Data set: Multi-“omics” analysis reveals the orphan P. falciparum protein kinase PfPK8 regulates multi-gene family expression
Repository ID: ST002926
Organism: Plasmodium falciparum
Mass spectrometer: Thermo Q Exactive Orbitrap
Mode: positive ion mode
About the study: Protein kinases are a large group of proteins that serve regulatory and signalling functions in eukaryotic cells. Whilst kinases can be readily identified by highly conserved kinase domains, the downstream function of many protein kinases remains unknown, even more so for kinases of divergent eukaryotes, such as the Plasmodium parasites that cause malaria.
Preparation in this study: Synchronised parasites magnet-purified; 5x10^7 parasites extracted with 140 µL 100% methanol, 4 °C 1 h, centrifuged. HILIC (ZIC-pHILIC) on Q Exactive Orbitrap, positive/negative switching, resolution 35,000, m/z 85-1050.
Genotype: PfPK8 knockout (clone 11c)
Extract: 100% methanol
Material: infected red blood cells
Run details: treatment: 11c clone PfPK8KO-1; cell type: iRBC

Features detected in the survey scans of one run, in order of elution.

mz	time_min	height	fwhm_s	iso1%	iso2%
709.073	12.71	1.5e6	22	17	-
277.229	12.71	6.1e5	198	25	-
322.107	12.71	3.9e5	15	-	-
874.073	12.71	3.5e5	7	-	-
607.059	12.71	2.4e5	12	44	53
555.056	12.71	1.9e5	9	-	-
163.071	12.71	1.8e5	14	-	-
526.873	12.71	1.7e5	5	-	-
438.128	12.71	1.5e5	6	-	-
203.102	12.73	9.1e5	16	12	-
231.134	12.73	6.9e5	8	9	-
117.068	12.73	4.7e5	12	-	-
338.050	12.73	3.8e5	22	-	-
497.059	12.73	3.6e5	20	-	-
224.128	12.73	3.5e5	89	-	-
444.056	12.73	3.5e5	21	-	-
327.159	12.73	3.2e5	17	-	-
873.074	12.73	2.7e5	17	-	-
876.069	12.73	1.7e5	21	76	-
348.757	12.73	1.4e5	16	-	-
116.084	12.74	6.9e5	10	-	-
552.059	12.74	3.9e5	22	-	-
376.146	12.74	2.6e5	11	-	-
1198.078	12.74	2.1e5	12	-	-
556.055	12.74	1.5e5	17	-	-
116.064	12.76	1.1e6	7	-	-
553.059	12.76	3.2e5	16	-	-
116.105	12.76	3.0e5	8	-	-
605.063	12.76	2.3e5	20	-	-
342.044	12.76	1.7e5	18	-	-
207.077	12.76	1.6e5	11	-	-
550.063	12.76	1.6e5	15	-	-
336.053	12.78	1.8e5	20	-	-
314.280	12.78	1.3e5	7	-	-
202.144	12.79	1.2e5	4	-	-
262.128	12.82	5.6e5	14	-	-
172.133	12.82	3.1e5	16	-	-
167.034	12.82	1.4e5	7	-	-
189.123	12.84	3.1e5	11	-	-
182.065	12.85	7.6e5	6	-	-
